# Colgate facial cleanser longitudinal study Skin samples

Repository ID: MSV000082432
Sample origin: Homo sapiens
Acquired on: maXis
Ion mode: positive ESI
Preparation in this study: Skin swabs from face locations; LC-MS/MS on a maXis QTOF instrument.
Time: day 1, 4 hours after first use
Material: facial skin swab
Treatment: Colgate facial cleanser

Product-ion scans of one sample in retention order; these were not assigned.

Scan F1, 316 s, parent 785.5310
(155.108;3.1);
(268.262;100.0);
(269.268;9.9);
(371.325;84.7);
(372.330;15.3)

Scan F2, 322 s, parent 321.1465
(97.100;16.6);
(121.061;15.3);
(125.063;17.3);
(176.034;15.1);
(276.270;14.6);
(301.213;25.4);
(301.233;20.1);
(301.262;16.3);
(302.220;42.2);
(321.148;100.0)

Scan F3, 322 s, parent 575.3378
(187.133;9.6);
(191.105;9.2);
(193.124;12.5);
(193.158;8.9);
(227.177;8.9);
(299.166;100.0);
(300.172;22.7);
(455.327;9.3);
(557.339;11.6);
(573.314;17.3)

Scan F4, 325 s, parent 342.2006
(85.102;4.3);
(107.071;100.0);
(108.075;5.7);
(149.060;8.0);
(163.078;8.4);
(187.027;17.0);
(240.233;14.9);
(261.239;19.7);
(262.247;5.6);
(270.108;4.2)

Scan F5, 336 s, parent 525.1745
(143.107;9.8);
(153.093;7.0);
(167.108;5.1);
(221.142;4.9);
(231.130;6.7);
(237.141;6.9);
(237.158;5.9);
(395.308;6.1);
(522.350;8.3);
(525.171;100.0)

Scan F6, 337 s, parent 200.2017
(88.073;3.9);
(102.101;7.6);
(173.113;5.3);
(200.203;100.0)

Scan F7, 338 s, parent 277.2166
(109.097;15.3);
(121.100;11.8);
(136.076;17.0);
(173.130;21.3);
(181.121;19.0);
(221.114;11.5);
(232.098;13.3);
(241.221;15.0);
(259.202;28.6);
(277.218;100.0)

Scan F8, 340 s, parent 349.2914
(89.061;21.0);
(133.085;100.0);
(138.134;17.4);
(163.147;16.1);
(177.121;21.2);
(195.121;54.1);
(219.172;23.6);
(251.171;17.1);
(255.142;15.3);
(347.213;32.7)

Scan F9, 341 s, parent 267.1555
(123.075;100.0);
(193.106;48.9);
(196.051;63.3);
(209.064;57.8);
(209.182;45.6);
(231.154;81.1);
(232.093;44.4);
(249.130;74.4);
(251.189;80.0);
(251.230;61.1)

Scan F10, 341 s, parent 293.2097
(129.045;39.5);
(136.141;36.3);
(151.074;68.2);
(165.082;65.0);
(175.144;67.5);
(178.117;60.5);
(231.180;37.6);
(275.099;37.0);
(275.199;100.0);
(291.243;71.4)

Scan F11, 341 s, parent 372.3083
(99.046;3.3);
(107.081;2.4);
(160.116;2.5);
(211.199;3.6);
(240.219;2.3);
(253.203;8.6);
(268.260;13.5);
(269.262;2.3);
(313.227;5.0);
(372.306;100.0)

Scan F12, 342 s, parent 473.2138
(240.151;6.6);
(371.667;5.1);
(393.323;32.2);
(394.322;6.8);
(423.206;6.3);
(453.337;6.4);
(455.358;5.8);
(471.275;6.7);
(471.355;5.7);
(473.218;100.0)

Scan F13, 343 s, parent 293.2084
(109.103;9.5);
(145.096;9.9);
(151.100;9.0);
(159.113;9.0);
(201.161;10.8);
(217.157;12.2);
(276.203;9.5);
(291.193;18.4);
(291.236;12.0);
(293.205;100.0)

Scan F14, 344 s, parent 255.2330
(85.105;25.6);
(95.081;22.0);
(124.120;45.9);
(167.139;50.5);
(182.162;24.0);
(195.094;23.0);
(196.216;25.6);
(209.148;24.9);
(219.210;62.8);
(237.221;100.0)

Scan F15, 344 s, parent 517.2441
(133.082;3.0);
(151.081;3.3);
(190.108;3.4);
(291.206;3.4);
(311.198;3.2);
(397.299;6.8);
(419.266;3.5);
(437.273;3.1);
(437.323;4.6);
(517.237;100.0)

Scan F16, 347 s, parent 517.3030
(89.061;12.1);
(117.095;7.8);
(133.085;18.6);
(177.108;22.8);
(243.236;9.4);
(283.171;15.8);
(359.218;7.7);
(437.341;100.0);
(438.349;37.4);
(515.347;9.9)

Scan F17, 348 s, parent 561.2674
(133.085;2.8);
(243.232;2.0);
(441.327;4.2);
(481.309;2.4);
(481.372;13.3);
(482.378;5.0);
(483.381;1.7);
(559.344;1.8);
(559.372;1.7);
(561.268;100.0)

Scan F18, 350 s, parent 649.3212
(195.057;0.8);
(239.086;2.2);
(305.197;0.9);
(529.372;10.5);
(530.377;3.8);
(547.390;1.3);
(549.394;0.8);
(569.417;2.0);
(647.396;1.1);
(649.321;100.0)

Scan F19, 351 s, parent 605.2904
(133.085;3.3);
(177.109;2.2);
(327.199;2.0);
(371.225;2.0);
(485.343;8.6);
(486.349;2.0);
(525.401;17.8);
(526.402;5.1);
(603.374;1.7);
(605.293;100.0)

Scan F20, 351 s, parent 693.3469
(309.129;1.0);
(573.399;14.8);
(574.406;2.5);
(575.413;1.4);
(591.410;2.3);
(592.416;1.0);
(593.420;1.9);
(613.454;3.3);
(614.438;1.0);
(693.348;100.0)

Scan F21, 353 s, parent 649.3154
(221.071;2.8);
(231.131;2.0);
(293.208;1.8);
(297.237;6.8);
(309.127;1.8);
(529.366;12.2);
(530.373;3.4);
(569.420;10.1);
(570.423;6.2);
(649.315;100.0)

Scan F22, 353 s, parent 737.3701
(239.085;1.4);
(399.179;1.9);
(617.422;11.4);
(618.427;2.9);
(619.431;1.5);
(635.439;1.8);
(636.429;2.3);
(637.439;2.0);
(657.468;4.1);
(737.368;100.0)

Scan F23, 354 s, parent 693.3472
(177.110;2.6);
(399.167;3.9);
(573.392;12.4);
(574.393;4.1);
(593.397;3.3);
(613.439;8.2);
(613.469;11.7);
(614.458;3.3);
(691.400;4.1);
(693.343;100.0)

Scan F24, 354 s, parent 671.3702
(207.132;5.5);
(208.145;5.2);
(223.125;6.6);
(319.287;10.1);
(451.326;5.2);
(486.327;5.3);
(591.409;100.0);
(592.402;12.8);
(593.398;5.8);
(669.426;7.1)

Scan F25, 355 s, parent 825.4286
(111.050;8.7);
(165.091;8.3);
(203.070;9.4);
(283.127;8.8);
(725.497;13.9);
(726.480;8.7);
(745.530;31.1);
(822.035;20.0);
(822.487;16.0);
(825.423;100.0)

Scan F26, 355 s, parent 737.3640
(183.100;26.2);
(287.910;25.2);
(297.171;28.8);
(342.259;29.8);
(421.216;41.1);
(443.201;100.0);
(444.185;26.5);
(450.244;30.7);
(657.456;35.3);
(737.356;67.6)

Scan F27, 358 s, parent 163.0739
(105.034;24.5);
(163.073;100.0)

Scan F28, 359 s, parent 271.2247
(109.100;31.2);
(115.074;15.6);
(137.099;18.2);
(153.124;13.4);
(179.141;18.6);
(217.197;14.7);
(235.203;21.5);
(236.204;14.3);
(253.217;28.3);
(271.223;100.0)

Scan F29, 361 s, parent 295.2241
(99.039;24.7);
(113.059;20.3);
(159.111;20.3);
(161.130;22.2);
(163.108;20.6);
(197.133;23.4);
(255.229;39.6);
(277.211;97.2);
(293.240;22.8);
(295.223;100.0)

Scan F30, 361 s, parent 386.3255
(85.030;100.0);
(95.084;77.7);
(109.099;75.3);
(173.021;82.3);
(187.127;81.2);
(301.218;68.3);
(309.230;57.7);
(325.217;83.6);
(331.193;55.3);
(361.165;58.8)

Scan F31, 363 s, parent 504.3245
(123.121;11.7);
(185.106;12.1);
(305.220;13.6);
(363.309;10.7);
(407.338;100.0);
(408.331;33.7);
(424.365;66.7);
(425.360;18.9);
(452.214;10.6);
(501.334;12.1)

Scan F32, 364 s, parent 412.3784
(84.080;22.6);
(102.088;23.1);
(119.085;17.5);
(184.073;20.1);
(255.235;37.6);
(261.037;18.4);
(272.253;32.0);
(310.305;43.2);
(312.286;100.0);
(350.331;16.4)

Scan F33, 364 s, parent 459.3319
(86.095;22.6);
(89.063;24.8);
(125.099;24.1);
(167.147;21.3);
(326.327;22.3);
(381.262;24.1);
(439.344;27.9);
(442.317;21.6);
(457.373;23.5);
(459.327;100.0)

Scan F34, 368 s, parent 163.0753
(105.036;31.7);
(106.040;2.2);
(163.079;100.0)

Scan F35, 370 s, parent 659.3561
(177.108;3.6);
(365.136;100.0);
(366.142;18.0);
(447.298;3.1);
(561.402;8.2);
(561.434;6.2);
(562.409;3.8);
(603.417;3.1);
(657.316;3.0);
(657.458;3.7)

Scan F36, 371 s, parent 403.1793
(105.035;11.0);
(106.038;3.2);
(163.075;100.0);
(164.078;12.9)

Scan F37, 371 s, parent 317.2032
(149.069;100.0);
(150.072;83.4);
(153.176;27.4);
(271.230;63.1);
(280.237;53.6);
(281.269;48.8);
(295.085;64.3);
(299.202;52.4);
(301.225;50.0);
(315.142;76.2)

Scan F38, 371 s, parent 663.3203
(175.096;8.1);
(183.117;8.2);
(219.124;7.7);
(365.134;100.0);
(366.139;42.2);
(377.236;8.3);
(543.388;23.7);
(583.437;37.4);
(661.333;10.1);
(661.394;8.9)

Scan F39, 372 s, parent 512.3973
(133.088;17.4);
(143.109;10.3);
(175.165;11.3);
(201.119;10.4);
(255.227;29.7);
(256.230;18.9);
(312.285;73.4);
(313.288;21.1);
(495.261;10.2);
(512.400;100.0)

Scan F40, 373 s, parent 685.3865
(175.092;6.9);
(184.081;5.7);
(221.131;6.4);
(265.172;7.3);
(439.310;5.7);
(605.426;100.0);
(606.418;21.2);
(607.432;10.8);
(683.409;6.0);
(683.454;5.9)

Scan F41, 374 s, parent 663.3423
(165.093;3.8);
(253.205;3.6);
(349.250;4.2);
(365.136;16.0);
(366.139;6.1);
(543.391;14.3);
(545.392;3.6);
(583.444;8.4);
(661.390;3.7);
(663.344;100.0)

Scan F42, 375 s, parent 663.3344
(131.071;3.3);
(133.090;7.0);
(184.074;3.5);
(247.208;3.1);
(349.242;3.3);
(365.139;7.4);
(543.391;12.8);
(584.470;3.1);
(661.397;4.0);
(663.339;100.0)

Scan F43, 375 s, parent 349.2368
(177.134;11.0);
(231.080;6.1);
(263.206;4.1);
(292.237;6.7);
(306.214;6.1);
(307.210;6.7);
(317.210;11.2);
(347.272;12.3);
(349.233;100.0)

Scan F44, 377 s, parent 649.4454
(133.085;13.6);
(177.109;8.6);
(184.071;13.2);
(279.159;6.7);
(308.176;7.6);
(320.212;6.8);
(337.111;13.8);
(338.113;7.0);
(349.183;12.8);
(649.450;100.0)

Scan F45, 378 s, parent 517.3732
(117.089;6.6);
(133.082;5.3);
(191.107;5.6);
(225.152;5.5);
(305.138;5.3);
(407.197;5.9);
(442.347;6.3);
(515.307;9.6);
(515.375;15.0);
(517.370;100.0)

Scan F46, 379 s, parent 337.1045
(85.102;8.1);
(151.069;6.8);
(193.116;9.7);
(215.064;10.6);
(283.128;7.4);
(319.220;8.0);
(319.285;8.7);
(320.293;6.9);
(335.170;7.4);
(337.107;100.0)

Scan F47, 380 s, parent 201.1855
(89.055;14.0);
(97.105;12.9);
(103.077;11.2);
(117.090;13.2);
(127.109;7.0);
(131.104;13.6);
(143.105;14.7);
(154.136;11.2);
(201.182;100.0)

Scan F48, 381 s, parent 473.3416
(139.081;35.3);
(181.127;33.3);
(195.127;34.3);
(313.162;38.3);
(329.179;33.3);
(438.314;43.3);
(441.365;36.8);
(455.368;33.8);
(470.388;57.2);
(471.386;100.0)

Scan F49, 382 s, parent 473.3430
(131.070;5.9);
(131.081;5.2);
(133.072;5.3);
(195.127;6.1);
(220.184;5.3);
(231.176;5.3);
(377.328;6.3);
(470.385;12.4);
(471.350;10.2);
(473.338;100.0)

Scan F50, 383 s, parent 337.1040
(93.063;32.2);
(141.156;38.0);
(143.105;37.6);
(167.072;39.0);
(167.100;33.6);
(173.024;50.2);
(225.166;27.3);
(269.167;26.3);
(291.198;100.0);
(335.215;70.2)

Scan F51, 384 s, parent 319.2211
(175.106;15.8);
(191.137;13.3);
(208.166;10.6);
(217.148;20.3);
(228.192;10.0);
(267.210;10.8);
(317.203;27.0);
(319.220;100.0)

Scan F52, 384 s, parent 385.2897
(95.084;11.6);
(100.086;12.5);
(101.061;18.1);
(170.111;10.6);
(191.144;16.2);
(319.256;13.9);
(327.247;10.6);
(383.180;37.6);
(383.300;11.6);
(385.290;100.0)

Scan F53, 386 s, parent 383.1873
(93.073;83.8);
(123.080;100.0);
(134.039;70.0);
(139.078;66.3);
(150.084;72.5);
(155.103;73.8);
(182.082;78.8);
(183.096;65.0);
(184.121;97.5);
(311.265;90.0)

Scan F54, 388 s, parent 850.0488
(209.146;5.2);
(245.935;7.1);
(299.165;6.5);
(451.957;6.1);
(563.970;5.7);
(675.998;6.6);
(807.997;100.0);
(808.971;6.0);
(809.009;12.0);
(850.044;31.6)

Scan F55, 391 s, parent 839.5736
(109.066;4.2);
(112.085;3.6);
(253.149;3.4);
(333.248;4.0);
(370.202;3.9);
(506.329;4.4);
(545.282;4.4);
(836.007;4.2);
(836.604;3.8);
(839.568;100.0)

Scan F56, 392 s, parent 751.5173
(127.072;1.4);
(189.086;1.6);
(326.238;1.5);
(431.269;1.4);
(508.290;1.5);
(733.436;1.7);
(748.568;1.5);
(749.382;1.5);
(749.435;2.1);
(751.510;100.0)

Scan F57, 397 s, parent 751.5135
(144.111;1.6);
(233.158;1.2);
(235.130;1.2);
(325.269;1.9);
(427.210;4.6);
(428.235;1.3);
(708.002;1.3);
(747.560;1.3);
(749.386;1.5);
(751.519;100.0)

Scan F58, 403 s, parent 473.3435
(177.108;2.6);
(195.128;4.8);
(196.141;2.8);
(217.092;2.2);
(275.158;2.2);
(323.239;2.1);
(391.345;6.5);
(471.239;11.1);
(471.285;2.2);
(473.344;100.0)

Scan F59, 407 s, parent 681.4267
(351.246;100.0);
(352.248;17.6);
(445.223;3.8);
(678.482;3.0);
(679.423;7.8);
(679.501;4.1);
(681.430;52.9)

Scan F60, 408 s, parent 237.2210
(95.084;19.9);
(112.081;2.2);
(121.100;9.6);
(135.119;21.4);
(177.159;7.7);
(196.081;5.7);
(219.204;12.6);
(221.212;8.0);
(237.218;100.0)

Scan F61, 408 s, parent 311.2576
(125.063;10.8);
(125.101;12.9);
(129.051;9.5);
(135.117;11.5);
(167.104;9.5);
(171.113;10.9);
(191.155;13.2);
(243.201;10.9);
(247.154;9.1);
(311.253;100.0)

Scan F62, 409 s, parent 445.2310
(151.098;6.3);
(179.070;19.6);
(231.038;9.5);
(259.038;10.7);
(287.105;9.2);
(315.100;26.6);
(333.113;7.3);
(347.319;13.3);
(389.182;16.7);
(443.343;100.0)

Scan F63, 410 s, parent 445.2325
(179.071;5.6);
(259.037;5.9);
(315.092;5.9);
(333.112;6.1);
(347.315;7.9);
(369.284;4.4);
(371.159;4.6);
(389.181;8.8);
(443.335;51.1);
(445.236;100.0)

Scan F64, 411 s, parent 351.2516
(127.057;14.5);
(155.081;10.3);
(193.165;7.9);
(219.174;8.7);
(233.183;12.5);
(261.191;12.1);
(315.274;9.7);
(331.254;10.9);
(349.209;11.9);
(351.256;100.0)

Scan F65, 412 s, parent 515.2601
(162.142;4.5);
(191.176;4.0);
(205.197;4.5);
(239.133;4.9);
(239.158;5.6);
(435.366;23.1);
(436.378;5.0);
(506.319;4.4);
(513.369;10.7);
(515.259;100.0)

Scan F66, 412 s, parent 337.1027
(99.082;5.2);
(217.139;7.3);
(279.118;6.6);
(290.211;4.8);
(292.241;6.3);
(293.203;7.3);
(295.225;6.1);
(320.279;6.5);
(335.136;5.1);
(337.104;100.0)

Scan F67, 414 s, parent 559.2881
(163.082;0.8);
(183.129;0.8);
(239.135;0.9);
(347.251;1.6);
(435.308;0.9);
(439.336;3.0);
(440.348;1.2);
(455.333;0.8);
(479.324;2.7);
(559.288;100.0)

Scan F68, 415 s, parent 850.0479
(515.265;20.5);
(516.266;17.0);
(543.964;10.4);
(559.290;21.3);
(561.310;10.5);
(655.971;9.4);
(675.989;11.6);
(808.009;100.0);
(809.012;19.2);
(850.047;32.6)

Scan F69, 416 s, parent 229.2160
(81.070;10.0);
(131.107;5.7);
(167.144;10.0);
(211.127;9.2);
(229.212;100.0)

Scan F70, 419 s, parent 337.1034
(113.097;5.5);
(157.033;4.2);
(165.088;4.3);
(193.122;11.3);
(291.201;11.9);
(292.206;5.0);
(317.210;4.6);
(335.189;6.2);
(335.256;15.5);
(337.102;100.0)

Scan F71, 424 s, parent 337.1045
(83.087;8.4);
(95.085;8.2);
(163.074;9.5);
(189.148;4.8);
(191.107;4.6);
(203.144;3.3);
(279.164;5.7);
(335.179;12.0);
(335.248;37.0);
(337.102;100.0)

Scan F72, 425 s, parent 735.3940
(239.086;1.3);
(339.291;2.3);
(615.446;5.3);
(616.449;3.8);
(617.458;1.4);
(634.453;1.1);
(655.495;2.2);
(656.501;1.3);
(733.455;1.2);
(735.393;100.0)

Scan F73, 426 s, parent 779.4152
(441.229;1.6);
(451.188;1.2);
(615.441;1.1);
(659.474;7.8);
(660.472;2.9);
(678.492;3.1);
(679.492;3.2);
(693.994;3.6);
(699.528;3.6);
(779.419;100.0)

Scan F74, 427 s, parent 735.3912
(177.112;1.1);
(239.086;2.0);
(339.293;1.3);
(615.443;11.3);
(616.454;3.4);
(617.446;1.2);
(635.467;1.3);
(655.491;1.4);
(656.496;1.2);
(735.392;100.0)

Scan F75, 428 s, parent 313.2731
(105.032;14.2);
(149.058;10.8);
(153.125;12.6);
(193.157;12.8);
(248.258;16.2);
(267.238;11.2);
(293.214;11.2);
(295.268;14.0);
(311.261;17.7);
(313.270;100.0)

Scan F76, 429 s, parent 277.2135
(185.144;7.6);
(191.099;4.7);
(203.094;7.6);
(217.045;7.0);
(217.177;2.3);
(264.047;6.4);
(277.213;100.0)

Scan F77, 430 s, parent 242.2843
(183.172;5.3);
(240.228;4.7);
(242.286;100.0)

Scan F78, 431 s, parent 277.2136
(91.056;10.7);
(120.049;17.7);
(121.103;13.1);
(208.103;18.2);
(218.112;16.6);
(249.079;13.7);
(277.213;100.0)

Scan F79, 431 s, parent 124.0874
(123.083;12.0);
(123.962;4.1);
(124.038;6.3);
(124.089;100.0)

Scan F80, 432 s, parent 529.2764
(201.168;2.1);
(233.111;2.5);
(277.215;4.5);
(449.386;3.3);
(473.369;2.5);
(485.263;5.7);
(486.255;3.3);
(511.370;3.0);
(527.328;2.4);
(529.277;100.0)

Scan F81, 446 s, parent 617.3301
(239.086;1.8);
(493.351;1.0);
(497.379;7.2);
(498.375;1.5);
(537.377;1.9);
(537.439;1.5);
(538.442;0.7);
(615.354;0.7);
(615.414;1.8);
(617.328;100.0)

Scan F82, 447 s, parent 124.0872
(107.059;7.0);
(124.088;100.0)

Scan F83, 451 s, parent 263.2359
(123.081;32.3);
(135.077;28.5);
(147.113;58.5);
(151.115;50.0);
(151.147;13.1);
(161.133;31.5);
(165.166;46.9);
(203.125;35.4);
(245.223;100.0);
(246.226;20.8)

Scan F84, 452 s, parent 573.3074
(223.168;3.7);
(247.162;3.2);
(251.127;3.4);
(469.356;4.4);
(493.408;20.7);
(494.408;8.9);
(569.318;3.2);
(571.350;3.3);
(571.395;3.1);
(573.304;100.0)

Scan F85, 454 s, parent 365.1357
(82.075;6.8);
(109.105;9.5);
(164.113;9.9);
(179.068;6.3);
(197.083;7.4);
(243.180;6.1);
(249.102;7.1);
(346.289;9.1);
(363.269;8.9);
(365.135;100.0)

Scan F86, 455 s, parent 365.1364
(107.070;8.3);
(179.096;7.5);
(182.135;7.0);
(223.163;8.7);
(307.140;4.8);
(322.984;4.6);
(362.375;5.4);
(363.220;8.7);
(363.288;6.7);
(365.135;100.0)

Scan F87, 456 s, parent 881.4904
(177.160;3.7);
(192.083;3.2);
(327.133;4.6);
(761.552;10.5);
(762.548;5.4);
(877.611;5.3);
(878.576;8.8);
(879.589;5.7);
(879.637;4.9);
(881.485;100.0)

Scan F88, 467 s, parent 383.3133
(95.088;4.7);
(141.084;4.6);
(233.183;5.2);
(237.109;7.0);
(263.162;5.0);
(338.344;13.7);
(340.333;4.9);
(381.194;7.5);
(381.298;21.9);
(383.311;100.0)

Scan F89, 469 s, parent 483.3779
(131.103;2.3);
(207.105;3.5);
(213.074;2.8);
(217.148;3.4);
(240.244;2.5);
(287.239;3.3);
(309.273;2.3);
(480.337;5.0);
(481.355;20.7);
(483.374;100.0)

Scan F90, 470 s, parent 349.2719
(179.062;5.9);
(216.919;2.8);
(221.145;2.2);
(289.148;7.8);
(347.216;6.6);
(347.255;13.2);
(349.268;100.0)

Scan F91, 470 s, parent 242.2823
(95.085;100.0);
(135.117;98.4);
(173.058;53.2);
(197.102;72.6);
(209.187;58.1)

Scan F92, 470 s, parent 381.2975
(125.076;70.7);
(234.140;47.8);
(279.176;69.6);
(282.100;80.4);
(347.341;54.3);
(359.332;51.1);
(363.329;52.1);
(365.334;100.0);
(366.311;56.5);
(379.190;48.9)

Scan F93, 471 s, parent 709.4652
(155.063;65.6);
(298.205;66.4);
(349.290;80.0);
(381.316;88.8);
(449.329;61.6);
(478.295;55.2);
(493.348;54.4);
(497.369;64.8);
(706.544;60.0);
(707.469;100.0)

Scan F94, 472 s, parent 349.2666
(170.121;8.3);
(233.081;11.0);
(274.080;12.2);
(288.063;7.9);
(303.189;7.9);
(305.236;10.5);
(333.180;8.8);
(334.185;7.3);
(347.246;7.4);
(349.262;100.0)

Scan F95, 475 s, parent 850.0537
(319.943;6.5);
(441.260;16.6);
(449.353;6.9);
(563.953;5.8);
(675.985;19.5);
(676.992;6.3);
(808.009;100.0);
(809.026;14.0);
(847.573;9.4);
(850.064;27.8)

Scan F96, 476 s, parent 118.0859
(116.971;12.2);
(117.958;13.5);
(118.086;100.0)

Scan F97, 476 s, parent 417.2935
(113.062;21.0);
(133.108;17.2);
(149.061;41.7);
(185.061;24.3);
(197.139;24.9);
(215.129;22.2);
(253.225;38.5);
(349.271;17.5);
(399.363;22.8);
(417.294;100.0)

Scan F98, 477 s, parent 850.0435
(228.909;14.2);
(429.256;17.7);
(441.261;25.0);
(442.252;11.9);
(563.969;12.5);
(675.964;14.7);
(790.977;10.6);
(807.999;100.0);
(809.001;11.5);
(850.051;30.1)

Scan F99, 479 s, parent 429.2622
(81.071;10.9);
(93.076;14.1);
(135.113;10.0);
(261.112;12.0);
(275.284;17.8);
(313.255;9.5);
(413.330;16.7);
(427.313;12.8);
(427.358;18.3);
(429.259;100.0)

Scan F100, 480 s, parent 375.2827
(93.068;32.7);
(171.136;17.3);
(221.145;18.8);
(252.168;19.6);
(319.229;25.4);
(331.256;15.0);
(355.362;4.6);
(373.268;17.3);
(375.281;100.0)
